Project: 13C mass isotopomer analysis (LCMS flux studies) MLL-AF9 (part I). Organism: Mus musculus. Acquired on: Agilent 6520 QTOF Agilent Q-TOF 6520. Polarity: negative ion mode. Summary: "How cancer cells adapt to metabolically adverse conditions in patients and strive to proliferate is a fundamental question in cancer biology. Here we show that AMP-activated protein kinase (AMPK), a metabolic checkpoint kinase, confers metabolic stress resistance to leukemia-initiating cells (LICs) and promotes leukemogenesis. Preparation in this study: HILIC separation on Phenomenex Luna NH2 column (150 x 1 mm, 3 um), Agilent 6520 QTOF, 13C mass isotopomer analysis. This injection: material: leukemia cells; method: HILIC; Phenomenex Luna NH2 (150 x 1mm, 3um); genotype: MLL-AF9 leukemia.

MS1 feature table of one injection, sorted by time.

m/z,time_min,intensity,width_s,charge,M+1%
637.225,13.75,1.9e3,16,-,-
362.106,13.75,1.5e3,8,-,-
329.922,13.78,2.3e3,42,-,-
465.144,13.80,2.0e3,21,-,-
198.953,13.80,1.8e3,42,-,-
146.865,13.81,3.2e3,56,-,-
331.918,13.83,2.5e3,45,-,-
423.094,13.83,1.9e3,67,-,-
174.953,13.83,1.9e3,31,-,-
192.957,13.83,1.5e3,37,-,-
356.994,13.83,1.3e3,41,-,-
705.992,13.85,2.0e3,5,-,-
196.903,13.85,1.3e3,42,-,-
327.031,13.86,2.9e3,48,-,-
214.914,13.86,1.8e3,41,-,-
248.045,13.86,1.4e3,11,-,-
694.898,13.88,1.7e3,12,-,-
210.932,13.90,3.5e3,43,-,-
320.091,13.91,2.0e3,9,-,-
390.130,13.91,1.9e3,43,-,-
695.390,13.91,1.4e3,9,-,-
488.270,13.91,1.3e3,16,-,-
400.117,13.91,1.2e3,7,-,-
635.234,13.93,4.9e3,75,-,-
637.233,13.93,2.1e3,9,-,-
159.844,13.93,1.7e3,40,-,-
288.910,13.93,1.3e3,25,-,-
517.269,13.93,1.3e3,14,-,-
253.048,13.95,2.4e3,8,-,-
136.935,13.95,2.1e3,41,-,-
580.257,13.95,2.0e3,27,-,-
270.938,13.95,1.7e3,8,-,-
415.175,13.95,1.3e3,42,-,-
671.229,13.96,1.4e3,71,-,-
285.097,13.96,1.3e3,42,-,-
336.897,13.98,3.8e3,38,-,-
195.032,13.98,2.9e3,67,-,-
347.094,13.98,2.5e3,26,-,-
276.049,13.98,1.5e3,53,-,-
672.219,14.00,3.7e3,61,-,-
286.911,14.00,2.5e3,36,-,-
705.990,14.00,2.3e3,12,-,-
619.236,14.00,2.1e3,67,-,-
311.910,14.00,1.8e3,27,-,-
488.262,14.00,1.3e3,5,-,-
332.087,14.00,1.3e3,10,-,-
154.946,14.01,4.7e3,46,-,-
233.923,14.01,1.3e3,12,-,-
515.279,14.03,2.3e3,68,-,-
174.952,14.03,1.5e3,13,-,-
303.078,14.03,1.3e3,59,-,-
276.931,14.05,3.7e3,40,-,-
503.270,14.05,2.3e3,50,-,-
932.443,14.05,1.6e3,23,2,63
345.089,14.06,4.5e3,73,-,-
314.905,14.06,3.2e3,39,-,-
144.868,14.06,2.8e3,73,-,-
343.089,14.06,2.3e3,11,-,-
501.262,14.06,2.1e3,65,-,-
261.055,14.06,2.0e3,71,-,-
389.117,14.06,1.5e3,7,-,-
635.345,14.06,1.2e3,12,-,-
364.117,14.08,4.7e3,8,-,-
260.918,14.08,3.6e3,47,-,-
329.092,14.08,2.5e3,68,-,-
347.090,14.08,2.4e3,7,-,-
313.907,14.08,2.0e3,38,-,-
270.940,14.08,1.8e3,5,-,-
1086.031,14.08,1.7e3,18,2,100
210.968,14.08,1.6e3,6,-,-
670.221,14.10,4.7e3,74,-,-
429.056,14.10,3.1e3,7,-,-
274.105,14.10,2.8e3,5,-,-
343.093,14.10,2.1e3,7,-,-
161.841,14.10,1.9e3,39,-,-
372.134,14.10,1.3e3,61,-,-
904.969,14.11,3.5e3,26,1,16
489.272,14.11,1.8e3,43,-,-
636.239,14.13,5.5e3,87,-,-
235.179,14.13,1.3e3,28,-,-
332.915,14.15,4.4e3,43,-,-
487.279,14.15,2.9e3,72,-,-
652.212,14.15,2.2e3,62,-,-
317.095,14.15,1.8e3,68,-,-
905.469,14.15,1.8e3,29,-,-
270.938,14.15,1.7e3,8,-,-
358.154,14.15,1.4e3,65,-,-
259.920,14.16,4.9e3,45,-,-
444.132,14.16,3.6e3,24,-,-
331.102,14.16,3.2e3,56,-,-
470.254,14.16,2.9e3,66,-,-
513.292,14.16,2.0e3,68,-,-
119.032,14.16,1.9e3,11,-,-
444.233,14.16,1.5e3,41,-,-
316.063,14.16,1.5e3,39,-,-
177.022,14.16,1.4e3,18,-,-
617.237,14.18,5.1e3,78,-,-
637.234,14.18,2.2e3,31,-,-
486.248,14.18,2.0e3,83,-,-
465.146,14.18,1.9e3,9,-,-
654.210,14.18,1.5e3,58,-,-
333.105,14.18,1.3e3,50,-,-
445.218,14.18,1.2e3,10,-,-
207.068,14.20,2.2e3,80,-,-
529.285,14.20,1.7e3,74,-,-
147.010,14.20,1.5e3,23,-,-
250.057,14.21,2.6e3,17,-,-
304.063,14.21,1.5e3,37,-,-
192.955,14.21,1.4e3,6,-,-
388.131,14.23,3.5e3,53,-,-
503.008,14.25,1.8e3,8,-,-
488.269,14.25,1.6e3,25,-,-
271.150,14.26,2.8e3,7,-,-
580.257,14.28,1.7e3,68,-,-
251.053,14.28,1.6e3,15,-,-
171.076,14.30,5.3e3,15,-,-
122.985,14.30,1.8e3,16,-,-
258.036,14.31,4.5e3,9,-,-
78.959,14.31,4.2e3,13,-,-
171.135,14.31,1.3e3,21,-,-
835.279,14.31,1.2e3,15,1,35
246.021,14.33,2.7e3,16,-,-
401.093,14.33,1.8e3,10,-,-
182.057,14.33,1.7e3,10,-,-
260.088,14.35,1.8e3,6,-,-
296.012,14.35,1.8e3,16,-,-
171.006,14.36,3.4e3,7,-,-
595.316,14.36,1.2e3,13,-,-
192.959,14.38,1.3e3,9,-,-
956.975,14.39,1.3e3,15,-,-
644.312,14.41,2.6e3,9,2,77
239.017,14.41,2.6e3,5,-,-
327.029,14.41,2.0e3,13,-,-
389.123,14.41,1.7e3,45,-,-
371.243,14.43,2.6e3,8,-,-
472.245,14.43,1.6e3,11,-,-
489.266,14.43,1.4e3,23,-,-
296.016,14.43,1.3e3,9,-,-
517.270,14.45,1.4e3,20,-,-
630.294,14.45,1.4e3,9,-,-
469.285,14.46,4.1e3,9,-,-
435.250,14.46,2.3e3,8,-,-
762.845,14.46,1.4e3,6,2,93
431.224,14.48,3.0e3,8,-,-
263.005,14.48,1.3e3,51,-,-
437.263,14.49,3.9e3,12,-,-
343.212,14.49,2.8e3,6,-,-
320.090,14.49,1.5e3,8,-,-
492.727,14.49,1.3e3,7,-,-
621.290,14.49,1.3e3,6,-,-
141.018,14.51,1.7e3,19,-,-
859.370,14.51,1.6e3,9,1,68
491.727,14.53,5.4e3,8,2,56
511.122,14.53,2.1e3,11,-,-
473.240,14.53,1.6e3,13,-,-
197.805,14.53,1.5e3,12,-,-
311.092,14.54,4.1e3,17,-,-
437.267,14.54,3.5e3,12,1,30
489.142,14.54,2.4e3,10,-,-
702.336,14.54,1.9e3,7,1,52
913.404,14.54,1.6e3,9,1,63
255.079,14.54,1.5e3,6,-,-
640.139,14.56,3.9e3,8,1,27
153.066,14.56,3.6e3,17,-,-
179.045,14.56,3.3e3,13,-,-
141.066,14.56,2.6e3,17,-,-
315.180,14.56,2.4e3,8,-,-
238.078,14.56,1.7e3,15,-,-
887.344,14.56,1.6e3,14,1,53
818.210,14.56,1.6e3,10,1,37
184.108,14.58,3.9e3,15,-,-
386.016,14.58,3.3e3,18,-,-
145.060,14.58,3.0e3,17,-,-
381.996,14.58,2.2e3,19,-,-
673.091,14.58,1.9e3,14,1,39
980.166,14.58,1.5e3,11,-,-
99.056,14.58,1.5e3,12,-,-
155.082,14.59,4.4e3,13,-,-
197.056,14.59,4.2e3,11,-,-
198.087,14.59,4.1e3,14,-,-
657.122,14.59,3.1e3,11,1,32
181.061,14.59,2.6e3,13,-,-
167.044,14.59,2.3e3,13,-,-
199.074,14.59,2.3e3,15,-,-
216.099,14.59,1.9e3,14,-,-
613.159,14.59,1.8e3,8,1,36
231.044,14.59,1.4e3,12,-,-
310.077,14.61,2.8e3,14,-,-
127.051,14.61,2.7e3,14,-,-
262.085,14.61,1.8e3,10,1,27
423.286,14.63,3.8e3,12,1,21
628.293,14.63,3.5e3,8,1,36
283.263,14.63,2.3e3,216,-,-
143.106,14.63,2.2e3,62,-,-
410.049,14.63,1.4e3,17,-,-
325.172,14.63,1.3e3,6,-,-
358.196,14.64,1.2e3,8,-,-
643.294,14.66,2.7e3,8,-,-
211.085,14.66,1.3e3,8,-,-
344.178,14.66,1.3e3,4,-,-
388.012,14.68,1.6e3,18,-,-
262.084,14.68,1.5e3,8,-,-
287.149,14.68,1.3e3,6,-,-
615.262,14.69,4.8e3,8,-,-
249.039,14.69,3.9e3,12,-,-
585.250,14.69,2.4e3,8,-,-
325.167,14.69,1.8e3,10,-,-
1087.050,14.69,1.3e3,6,-,-
229.088,14.71,2.9e3,5,-,-
240.097,14.71,2.7e3,17,-,-
243.097,14.71,2.5e3,6,-,-
202.071,14.71,1.7e3,6,-,-
171.137,14.71,1.5e3,63,-,-
459.209,14.71,1.5e3,9,-,-
1085.551,14.73,3.4e3,9,2,114
660.131,14.73,2.6e3,8,1,37
1114.064,14.73,2.4e3,8,2,107
302.133,14.73,2.2e3,6,-,-
342.165,14.73,1.8e3,7,-,-
401.183,14.73,1.7e3,6,-,-
114.056,14.73,1.3e3,7,-,-
502.228,14.74,1.9e3,7,-,-
227.103,14.74,1.8e3,8,-,-
544.239,14.74,1.7e3,7,-,-
458.218,14.74,1.7e3,19,-,-
346.158,14.74,1.6e3,6,-,-
251.058,14.76,3.9e3,10,-,-
134.893,14.76,3.7e3,85,-,-
376.134,14.76,3.1e3,17,-,-
196.107,14.76,1.9e3,9,-,-
195.036,14.76,1.6e3,6,-,-
373.170,14.76,1.5e3,7,-,-
406.156,14.76,1.3e3,30,-,-
351.102,14.76,1.3e3,16,-,-
311.096,14.78,2.0e3,11,-,-
259.127,14.79,5.6e3,7,-,-
392.145,14.79,3.8e3,8,1,27
207.068,14.79,2.2e3,28,-,-
275.092,14.79,1.6e3,15,-,-
359.153,14.79,1.5e3,6,-,-
390.135,14.79,1.4e3,8,-,-
145.095,14.81,2.6e3,25,-,-
320.076,14.81,2.3e3,16,-,-
330.069,14.81,2.1e3,6,-,-
374.148,14.81,1.9e3,9,-,-
285.102,14.81,1.4e3,36,-,-
261.129,14.81,1.3e3,7,-,-
230.134,14.84,3.7e3,9,-,-
305.080,14.84,1.8e3,6,-,-
243.153,14.84,1.3e3,8,-,-
137.070,14.84,1.3e3,8,-,-
411.066,14.84,1.2e3,7,-,-
293.113,14.86,5.4e3,8,-,-
271.100,14.86,1.5e3,13,-,-
248.047,14.86,1.2e3,12,-,-
346.124,14.88,3.2e3,7,-,-
465.161,14.88,2.1e3,33,-,-
304.061,14.88,1.9e3,8,-,-
195.807,14.88,1.4e3,13,-,-
136.890,14.88,1.3e3,122,-,-
333.109,14.88,1.2e3,14,-,-
249.034,14.89,4.7e3,14,-,-
171.044,14.89,3.7e3,8,-,-
358.131,14.89,3.1e3,6,-,-
372.139,14.89,3.1e3,11,-,-
289.097,14.89,2.7e3,10,-,-
279.098,14.89,1.7e3,12,-,-
431.177,14.89,1.4e3,19,-,-
444.233,14.89,1.2e3,20,-,-
217.083,14.91,5.1e3,5,-,-
227.092,14.91,4.2e3,7,-,-
224.022,14.91,4.0e3,6,-,-
171.040,14.91,3.6e3,8,-,-
185.057,14.91,1.8e3,9,-,-
124.007,14.91,1.8e3,7,-,-
327.028,14.91,1.8e3,10,-,-
317.105,14.91,1.6e3,9,-,-
347.101,14.91,1.5e3,11,-,-
472.243,14.91,1.4e3,23,-,-
474.228,14.91,1.2e3,11,-,-
345.088,14.93,3.3e3,16,-,-
399.048,14.93,2.7e3,9,-,-
276.931,14.93,2.5e3,27,-,-
515.279,14.93,1.4e3,46,-,-
388.133,14.94,2.3e3,8,-,-
283.261,14.94,2.1e3,13,-,-
423.094,14.94,1.7e3,15,-,-
172.027,14.94,1.7e3,7,-,-
210.932,14.94,1.4e3,31,-,-
316.109,14.94,1.2e3,8,-,-
388.129,14.96,2.3e3,15,-,-
201.110,14.96,2.1e3,7,-,-
157.085,14.96,2.0e3,7,-,-
327.032,14.96,1.8e3,24,-,-
314.906,14.96,1.6e3,23,-,-
489.274,14.96,1.5e3,10,-,-
259.921,14.98,3.7e3,27,-,-
232.922,14.98,3.2e3,16,-,-
389.124,14.98,1.6e3,12,-,-
277.094,14.98,1.3e3,6,-,-
513.291,14.98,1.3e3,47,-,-
637.235,14.98,1.3e3,13,-,-
233.076,14.99,5.6e3,9,-,-
329.037,14.99,5.4e3,8,-,-
291.084,14.99,4.1e3,8,1,17
190.061,14.99,3.3e3,6,-,-
195.032,14.99,1.6e3,16,-,-
136.934,14.99,1.4e3,34,-,-
235.179,14.99,1.4e3,34,-,-
214.072,14.99,1.3e3,9,-,-
199.074,14.99,1.2e3,8,-,-
170.045,15.01,3.7e3,7,-,-
331.104,15.01,1.8e3,9,-,-
263.004,15.01,1.4e3,24,-,-
652.210,15.01,1.3e3,31,-,-
359.120,15.03,3.9e3,10,-,-
114.018,15.03,3.6e3,7,-,-
200.055,15.03,2.3e3,6,-,-
201.070,15.03,1.2e3,7,-,-
114.020,15.04,5.2e3,8,-,-
156.029,15.04,3.9e3,7,-,-
132.032,15.04,2.2e3,5,-,-
422.152,15.06,4.3e3,7,-,-
88.040,15.06,3.6e3,7,-,-
265.020,15.06,3.6e3,5,-,-
159.065,15.06,1.5e3,9,-,-
347.091,15.06,1.3e3,5,-,-
177.036,15.08,1.7e3,7,-,-
205.061,15.08,1.4e3,9,-,-
489.269,15.08,1.3e3,8,-,-
188.986,15.09,1.9e3,6,-,-
112.038,15.11,5.4e3,7,-,-
303.052,15.11,4.7e3,4,-,-
207.068,15.11,2.8e3,89,-,-
85.029,15.11,2.5e3,5,-,-
101.023,15.11,2.4e3,6,-,-
168.981,15.11,2.3e3,9,-,-
142.048,15.11,1.7e3,8,-,-
367.086,15.11,1.3e3,9,-,-
486.245,15.11,1.2e3,20,-,-
68.050,15.14,1.5e3,6,-,-
73.028,15.16,3.0e3,8,-,-
173.101,15.18,2.0e3,34,-,-
956.975,15.18,1.6e3,207,-,-
192.972,15.23,1.7e3,9,-,-
206.937,15.23,1.5e3,10,-,-
386.967,15.24,4.9e3,10,1,24
159.010,15.24,3.5e3,10,-,-
190.971,15.24,2.8e3,8,-,-
192.967,15.24,1.7e3,7,-,-
197.152,15.24,1.3e3,14,-,-
174.969,15.26,4.1e3,6,-,-
671.097,15.26,2.1e3,7,-,-
322.044,15.28,5.8e3,9,-,-
87.008,15.29,1.5e3,15,-,-
547.163,15.31,1.9e3,14,1,41
72.018,15.31,1.2e3,11,-,-
572.078,15.33,5.7e3,8,1,25
227.128,15.33,2.7e3,7,-,-
353.070,15.36,1.9e3,10,-,-
465.161,15.36,1.3e3,34,-,-
317.058,15.38,5.1e3,9,-,-
316.054,15.38,4.5e3,10,-,-
223.026,15.38,2.2e3,9,-,-
248.033,15.38,1.4e3,18,-,-
290.083,15.38,1.4e3,14,-,-
300.048,15.39,4.5e3,8,1,10
138.976,15.39,3.4e3,6,-,-
519.108,15.39,3.3e3,11,-,-
345.091,15.39,2.0e3,7,-,-
186.976,15.39,1.7e3,10,-,-
281.027,15.39,1.3e3,7,-,-
173.005,15.41,2.3e3,7,-,-
136.935,15.41,1.3e3,21,-,-
348.086,15.43,5.7e3,10,1,22
318.076,15.43,3.3e3,10,-,-
142.050,15.43,2.1e3,11,-,-
187.060,15.43,1.4e3,9,-,-
314.903,15.43,1.3e3,8,-,-
330.918,15.44,4.3e3,9,-,-
253.037,15.44,3.2e3,7,-,-
686.018,15.44,2.6e3,10,-,-
220.028,15.44,2.3e3,12,-,-
128.035,15.44,2.3e3,59,-,-
295.092,15.44,1.8e3,8,-,-
521.110,15.44,1.5e3,15,-,-
274.063,15.44,1.4e3,8,-,-
644.028,15.46,3.1e3,10,-,-
679.997,15.46,2.5e3,10,-,-
314.962,15.46,2.4e3,17,-,-
232.922,15.46,2.2e3,16,-,-
625.042,15.46,1.8e3,9,-,-
454.109,15.46,1.8e3,11,-,-
332.915,15.46,1.8e3,11,-,-
917.822,15.46,1.6e3,10,3,152
364.084,15.46,1.4e3,10,-,-
444.131,15.46,1.3e3,12,-,-
489.278,15.46,1.2e3,7,-,-
362.005,15.48,2.1e3,7,-,-
291.085,15.48,2.0e3,7,-,-
